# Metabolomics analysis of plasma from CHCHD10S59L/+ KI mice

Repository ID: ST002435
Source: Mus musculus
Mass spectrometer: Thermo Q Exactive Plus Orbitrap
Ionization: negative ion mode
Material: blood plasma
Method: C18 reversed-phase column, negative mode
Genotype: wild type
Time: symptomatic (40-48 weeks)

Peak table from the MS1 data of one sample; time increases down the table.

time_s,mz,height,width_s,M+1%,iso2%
800,555.306,3.0e5,8,-,-
800,528.309,3.0e5,5,-,-
800,704.250,1.7e5,10,-,-
801,224.129,9.7e5,9,-,-
801,519.252,2.4e5,2,28,-
801,660.262,1.8e5,6,-,-
801,694.290,6.1e5,8,31,-
801,650.278,6.3e5,8,-,-
801,512.270,2.3e5,8,27,-
802,836.282,3.2e5,15,43,-
802,636.262,6.0e5,8,46,9
802,762.278,4.1e5,10,36,-
802,415.271,3.3e5,4,34,-
802,535.292,1.1e6,3,33,-
802,554.303,1.1e6,8,-,-
802,256.156,1.0e6,9,-,-
802,768.294,7.8e5,14,37,-
802,437.291,4.8e5,3,36,-
802,622.291,2.8e5,8,-,-
802,830.265,2.7e5,9,-,-
802,333.229,1.7e5,2,-,-
802,556.299,2.8e5,9,-,-
802,651.280,2.7e5,7,28,-
803,279.233,2.1e5,4,-,-
803,412.307,3.7e5,2,30,-
804,441.286,2.0e5,3,-,-
804,387.157,4.8e5,3,23,-
805,670.290,2.1e5,9,-,-
805,369.244,3.4e5,2,25,-
806,441.253,1.1e6,26,-,-
806,542.337,9.8e5,7,21,-
806,626.277,2.0e5,6,54,-
806,463.292,7.9e5,4,25,-
806,480.311,3.1e5,7,34,-
806,738.277,2.1e5,6,-,-
807,738.422,4.0e5,5,-,-
807,327.255,8.0e5,3,23,-
807,173.925,5.1e5,45,-,-
808,339.216,8.0e5,3,26,-
808,498.291,1.1e6,7,31,-
808,552.332,8.1e5,7,-,-
808,452.279,4.9e5,3,28,-
808,545.276,4.0e5,3,-,-
808,423.276,2.9e5,3,25,-
808,497.274,2.6e5,3,-,-
808,407.203,2.5e5,2,-,-
808,295.228,2.1e5,4,-,-
808,367.190,1.7e5,3,-,-
808,590.347,5.6e5,6,-,-
808,101.023,2.5e5,19,-,-
808,104.953,1.7e5,8,-,-
809,421.297,5.2e5,3,-,-
809,495.381,4.8e5,3,37,-
809,379.157,3.5e5,7,-,-
809,581.327,3.1e5,3,40,-
809,529.306,2.6e5,11,-,-
810,446.907,7.4e5,9,11,-
810,485.280,5.5e5,20,32,-
810,118.926,4.4e5,16,-,-
810,100.925,4.1e5,8,-,-
810,553.335,2.4e5,7,-,-
810,582.882,3.3e5,6,-,-
810,588.898,2.9e5,6,-,-
810,372.902,2.4e5,6,-,-
810,413.291,1.6e5,4,-,-
811,279.128,1.8e5,10,-,-
811,396.891,2.9e5,9,-,-
811,650.869,2.1e5,5,-,-
811,591.351,1.8e5,6,-,-
811,249.964,1.8e5,7,-,-
811,440.889,2.5e5,9,-,-
811,146.997,1.8e5,5,-,-
812,384.936,1.1e6,8,-,-
812,452.924,6.9e5,7,-,-
812,520.911,3.9e5,7,-,-
812,304.914,3.4e5,9,-,-
812,362.941,2.8e5,9,-,-
812,508.877,1.7e5,7,-,-
812,514.894,5.0e5,8,-,-
812,297.244,4.1e5,3,21,-
812,184.915,2.8e5,9,-,-
812,488.324,2.7e5,3,-,-
812,576.864,1.7e5,7,-,-
812,299.260,2.4e5,3,23,-
812,287.223,1.9e5,3,-,-
812,133.923,1.9e5,12,-,-
813,134.894,2.6e5,11,-,-
813,614.348,5.1e5,4,38,-
813,117.924,5.0e5,10,-,-
813,421.227,3.1e5,18,-,-
813,114.989,1.6e5,6,-,-
813,812.283,4.2e5,3,-,-
813,496.275,3.1e5,7,-,-
814,451.307,1.9e5,3,-,-
814,333.229,2.0e5,5,-,-
814,283.228,1.8e5,3,-,-
815,608.359,6.2e5,9,-,-
815,467.302,2.4e5,2,-,-
815,161.045,1.1e6,771,-,-
815,256.156,1.1e6,12,-,-
815,379.235,5.9e5,6,-,-
815,443.302,3.7e5,3,-,-
815,119.034,2.6e5,18,-,-
815,323.260,1.9e5,7,-,-
815,481.314,8.5e5,7,-,-
815,559.396,2.1e5,3,-,-
815,171.946,1.9e5,9,-,-
815,71.012,1.8e5,4,-,-
816,533.303,1.8e5,7,-,-
816,61.987,2.6e5,4,-,-
816,281.143,2.0e5,8,-,-
816,318.980,1.8e5,6,-,-
816,598.291,4.0e5,13,-,-
816,609.362,2.2e5,5,-,-
816,482.315,1.9e5,8,-,-
816,269.249,1.8e5,2,-,-
816,257.159,1.8e5,11,-,-
817,399.276,2.1e5,2,-,-
817,417.286,1.7e5,4,-,-
817,313.275,1.7e5,3,-,-
817,670.396,1.9e5,6,-,-
817,224.129,1.1e6,12,-,-
817,670.290,9.4e5,13,-,-
817,255.233,5.1e5,6,16,-
817,694.265,3.4e5,11,-,-
817,806.502,3.0e5,6,-,-
817,688.263,1.8e5,11,-,-
817,568.354,1.7e5,4,-,-
818,519.297,1.6e5,2,-,-
818,513.391,2.5e5,3,35,-
819,513.308,1.8e5,4,-,-
819,610.325,8.4e5,12,-,-
819,489.308,4.9e5,3,-,-
819,806.264,3.0e5,15,-,-
819,118.926,2.3e5,1,-,-
819,594.342,5.7e5,11,52,-
819,539.418,5.2e5,2,-,-
819,342.265,2.6e5,3,-,-
819,652.383,1.7e5,4,-,-
820,671.293,2.9e5,11,-,-
820,478.294,2.1e5,3,-,-
820,549.307,1.7e5,2,-,-
820,677.310,1.0e6,14,28,-
820,592.354,3.1e5,7,-,-
821,738.277,5.6e5,14,29,-
821,658.334,4.5e5,9,43,-
821,525.308,1.7e5,2,43,-
821,351.255,2.0e5,2,-,-
822,356.130,3.6e5,5,-,-
822,539.368,3.0e5,3,-,-
822,461.353,1.9e5,2,-,-
822,501.307,1.9e5,3,-,-
822,431.318,1.8e5,3,-,-
822,813.285,1.6e5,9,-,-
822,297.244,8.4e5,3,25,-
822,102.956,3.1e5,5,-,-
823,295.189,1.1e6,3,18,-
823,227.201,7.3e5,3,18,-
823,344.281,3.8e5,3,23,-
823,357.160,3.0e5,3,24,-
823,363.177,2.7e5,3,20,-
823,431.164,2.6e5,2,30,-
823,429.286,1.7e5,4,-,-
823,584.357,3.3e5,7,34,-
823,425.148,2.9e5,3,-,-
823,257.212,2.6e5,16,-,-
823,524.408,2.5e5,2,35,-
823,680.250,2.2e5,13,-,-
823,375.133,2.2e5,3,-,-
823,561.123,1.6e5,2,-,-
823,744.295,1.0e6,15,38,-
823,117.918,9.9e5,2,-,-
823,414.136,2.8e5,4,-,-
824,269.188,1.8e5,19,-,-
824,100.932,2.1e5,12,-,-
824,445.297,5.6e5,3,27,-
824,224.185,2.5e5,10,-,-
825,399.276,4.2e5,3,29,-
825,313.239,2.7e5,3,28,-
826,435.312,7.0e5,3,25,-
826,367.247,3.2e5,3,30,-
826,339.233,1.7e5,2,-,-
826,483.381,3.1e5,3,-,-
827,100.932,2.1e5,2,-,-
827,498.291,1.7e5,5,-,-
827,369.205,5.0e5,3,18,-
827,401.143,2.1e5,2,27,-
827,118.932,1.9e5,5,-,-
827,100.932,2.3e5,1,-,-
828,285.244,7.9e5,4,-,-
828,377.143,5.5e5,3,27,-
828,489.308,4.9e5,3,36,-
828,341.270,3.0e5,2,-,-
828,75.007,2.8e5,15,-,-
828,473.365,1.7e5,3,-,-
828,111.019,1.6e5,2,-,-
828,353.231,1.7e5,5,-,-
828,277.218,1.1e6,4,18,-
828,345.205,3.5e5,4,-,-
828,335.260,3.3e5,3,32,-
828,558.315,2.1e5,8,32,-
828,286.247,1.8e5,4,-,-
829,419.302,1.0e6,3,28,-
829,638.278,5.1e5,7,-,-
829,771.313,2.8e5,9,-,-
829,506.325,8.6e5,6,-,-
829,569.355,4.4e5,7,12,-
829,676.384,2.4e5,5,-,-
829,666.400,2.4e5,5,-,-
829,406.146,2.0e5,4,-,-
829,509.396,3.8e5,3,-,-
830,655.423,1.7e5,3,-,-
830,639.279,1.9e5,10,-,-
831,770.310,7.9e5,9,-,-
831,556.318,5.8e5,8,-,-
831,652.293,5.0e5,7,42,-
831,312.255,4.2e5,3,-,-
831,671.269,3.0e5,2,31,39
831,507.329,2.6e5,5,-,-
831,749.285,2.1e5,2,-,-
831,696.305,4.7e5,7,32,-
831,764.293,2.9e5,9,-,-
831,832.281,2.3e5,6,37,-
831,624.306,1.8e5,9,-,-
831,838.297,3.3e5,9,-,-
832,171.102,2.5e5,3,-,-
832,421.297,2.3e5,3,-,-
833,487.368,4.8e5,3,31,-
833,650.405,4.8e5,5,-,-
833,100.932,2.5e5,6,-,-
833,581.349,2.2e5,3,49,-
833,565.384,7.3e5,3,-,-
834,651.408,1.7e5,6,-,-
835,326.271,3.5e5,3,27,-
835,370.297,1.7e5,2,-,-
835,382.146,3.5e5,7,-,-
835,389.193,3.1e5,4,30,-
835,519.151,1.7e5,4,31,-
835,297.244,6.2e5,3,-,-
835,383.176,3.7e5,4,-,-
835,173.081,2.0e5,21,-,-
835,157.086,1.7e5,2,-,-
836,321.205,6.0e5,6,-,-
836,440.151,2.1e5,3,-,-
836,457.181,2.0e5,6,-,-
836,477.308,1.9e5,2,-,-
836,451.163,2.4e5,5,-,-
837,682.431,5.2e5,3,40,-
837,449.328,5.0e5,4,-,-
837,712.442,3.7e5,5,41,-
837,447.144,1.7e5,6,-,-
837,680.415,1.6e5,4,41,-
838,524.337,1.8e5,3,45,-
838,100.925,8.4e5,3,-,-
839,97.930,4.5e5,1,-,-
839,489.363,3.2e5,14,-,-
839,370.146,3.2e5,2,18,-
839,351.149,3.0e5,2,-,-
839,101.923,2.9e5,3,-,-
839,178.948,2.5e5,24,-,-
839,317.952,2.5e5,5,-,-
839,385.315,1.7e5,3,-,-
839,194.924,1.7e5,12,-,-
839,224.129,8.9e5,4,-,-
839,588.899,4.9e5,5,-,-
839,440.889,3.8e5,5,-,-
839,431.320,2.4e5,3,-,-
839,401.143,2.3e5,2,-,-
839,458.376,2.2e5,5,-,-
839,299.223,2.2e5,2,-,-
839,433.336,2.1e5,4,29,-
839,307.159,2.1e5,7,-,-
839,159.946,2.1e5,6,-,-
839,75.007,2.1e5,6,-,-
839,115.039,1.8e5,3,-,-
839,256.156,1.1e6,3,12,-
839,514.894,9.4e5,5,15,-
839,520.911,8.4e5,5,10,-
839,301.218,8.2e5,2,21,-
839,375.276,5.0e5,2,22,-
839,133.922,4.7e5,3,-,-
839,145.923,4.0e5,6,-,-
839,339.148,2.6e5,3,-,-
839,149.026,2.6e5,2,-,-
839,718.857,2.6e5,6,-,-
839,113.023,2.4e5,15,-,-
839,644.852,2.3e5,5,-,-
839,327.127,2.2e5,3,-,-
839,323.190,2.1e5,4,-,-
839,365.247,1.9e5,2,-,-
839,439.201,1.8e5,5,-,-
839,260.917,1.7e5,3,-,-
839,446.907,1.1e6,9,10,-
839,265.148,7.5e5,3,15,-
839,535.386,7.4e5,3,38,-
839,61.987,7.3e5,3,-,-
839,110.975,6.5e5,2,-,-
839,226.966,5.8e5,12,17,-
839,279.128,4.6e5,2,-,-
839,192.928,4.1e5,21,-,-
839,650.869,3.9e5,5,-,-
839,294.954,3.6e5,6,-,-
839,221.947,3.6e5,14,-,-
839,549.402,3.5e5,3,39,-
839,380.190,3.4e5,2,29,-
839,417.341,3.4e5,2,-,-
839,372.902,3.3e5,6,-,-
839,576.865,3.1e5,5,-,-
839,401.310,2.9e5,3,-,-
839,327.164,2.7e5,13,-,-
839,225.124,2.7e5,3,-,-
839,309.205,2.4e5,3,-,-
839,325.148,2.1e5,4,-,-
839,464.879,1.7e5,2,-,-
840,391.289,8.3e5,5,23,-
840,118.926,6.8e5,8,-,-
840,100.932,6.4e5,4,-,-
840,362.941,3.7e5,10,-,-
840,407.284,2.1e5,3,-,-
840,114.989,2.0e5,28,-,-
840,806.217,1.7e5,3,71,-
840,582.882,6.5e5,5,22,-
840,309.175,5.1e5,15,-,-
840,146.960,4.9e5,39,-,-
840,656.886,3.6e5,4,-,-
840,396.891,3.3e5,7,-,-
840,171.946,2.4e5,3,-,-
840,142.928,2.1e5,6,-,-
840,724.874,1.6e5,4,-,-
840,97.930,4.9e5,3,-,-
840,304.914,4.7e5,7,-,-
840,508.877,3.0e5,5,-,-
840,328.904,2.7e5,6,-,-
840,118.932,2.6e5,4,-,-
840,243.947,1.9e5,4,-,-
840,385.939,1.8e5,3,-,-
840,134.894,5.1e5,6,-,-
840,173.925,4.2e5,7,-,-
841,117.924,8.2e5,2,-,-
841,690.400,4.7e5,11,42,-
842,718.248,7.4e5,7,-,-
842,571.343,6.8e5,2,37,-
842,271.228,4.9e5,24,-,-
842,732.408,4.4e5,5,-,-
842,417.263,3.7e5,2,24,-
842,712.231,2.7e5,6,-,-
842,136.891,1.8e5,2,-,-
842,516.280,9.7e5,7,-,-
842,651.264,5.5e5,7,-,-
842,786.236,3.1e5,6,-,-
842,401.291,2.5e5,2,42,-
842,780.219,2.0e5,5,38,-
842,690.322,1.8e5,3,-,-
842,114.933,9.1e5,16,-,-
842,299.260,3.1e5,3,-,-
842,733.411,1.7e5,2,-,-
843,644.243,3.8e5,6,-,-
843,517.283,3.8e5,6,-,-
843,622.335,3.8e5,6,35,-
843,854.224,1.6e5,6,-,-
843,719.251,2.8e5,7,29,-
844,117.924,4.9e5,22,-,-
844,571.290,7.9e5,23,-,-
844,584.277,2.5e5,6,-,-
844,309.205,2.6e5,2,-,-
845,341.143,7.1e5,3,22,-
845,371.176,2.6e5,2,-,-
845,439.163,1.7e5,3,-,-
845,241.217,3.2e5,3,16,-
845,285.208,5.1e5,3,20,-
845,370.146,3.0e5,3,28,-
845,377.192,2.1e5,2,-,-
845,497.397,1.9e5,2,32,-
846,592.363,8.0e5,8,-,-
846,113.988,5.3e5,24,-,-
846,100.932,7.5e5,1,-,-
846,695.434,2.0e5,7,-,-
846,313.239,4.4e5,2,21,-
846,299.223,3.1e5,3,-,-
847,726.458,1.1e6,6,-,-
847,427.159,4.5e5,3,34,-
847,531.196,4.1e5,3,32,-
847,593.367,3.0e5,8,-,-
847,525.179,2.8e5,3,-,-
847,794.446,2.1e5,5,-,-
847,599.184,2.6e5,3,28,-
848,457.192,3.5e5,3,29,-
848,593.167,1.7e5,2,-,-
848,119.034,2.2e5,33,-,-
848,457.318,2.1e5,3,-,-
848,727.461,4.1e5,6,37,-
848,694.431,3.9e5,6,-,-
848,455.302,1.9e5,2,-,-
848,367.265,1.8e5,2,-,-
848,432.161,1.7e5,2,-,-
849,439.209,1.1e6,2,24,7
849,403.159,6.7e5,2,25,-
849,433.192,4.9e5,2,26,-
849,507.196,4.1e5,2,29,17
849,569.167,1.9e5,2,-,-
